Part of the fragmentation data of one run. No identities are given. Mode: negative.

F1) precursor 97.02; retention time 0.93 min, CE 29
52.79:23;96.74:999

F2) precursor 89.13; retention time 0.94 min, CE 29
88.05:203;88.78:999

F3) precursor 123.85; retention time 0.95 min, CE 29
61.80:999;79.56:820;123.74:89

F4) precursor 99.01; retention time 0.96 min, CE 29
54.66:46;98.65:999

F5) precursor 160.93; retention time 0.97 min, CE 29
116.78:999;131.00:34

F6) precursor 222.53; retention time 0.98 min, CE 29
178.75:999;199.78:54;200.90:55;204.85:91;208.95:139

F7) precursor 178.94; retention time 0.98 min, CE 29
88.72:38;118.86:42;134.63:999;142.95:72;160.89:148

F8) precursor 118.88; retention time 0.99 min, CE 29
57.13:12;58.79:68;72.88:18;74.06:150;74.89:329;86.73:18;88.83:29;89.94:55;90.75:25;97.82:13;98.91:14;100.83:125;118.88:999

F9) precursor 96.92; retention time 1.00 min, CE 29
52.76:25;96.75:999

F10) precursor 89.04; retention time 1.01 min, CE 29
87.69:120;88.70:999

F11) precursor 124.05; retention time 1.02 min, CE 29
61.69:999;79.65:820;104.92:31;123.86:100

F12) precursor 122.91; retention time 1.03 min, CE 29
58.80:38;61.78:76;77.74:142;79.95:15;88.96:54;93.79:51;101.98:8;103.01:30;103.86:104;104.82:221;122.90:999

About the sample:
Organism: Nicotiana tabacum
Preparation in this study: Lyophilized leaf (6 mg) extracted in methanol with recovery standards on a MicroLab STAR system; split for LC and GC. LC-MS on Thermo LTQ in positive and negative ion modes.
Sample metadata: strain: White Burley; material: leaf; method: LC-MS negative ion mode, Thermo LTQ
Title: M-CMV infected Nicotiana tabacum
Accession: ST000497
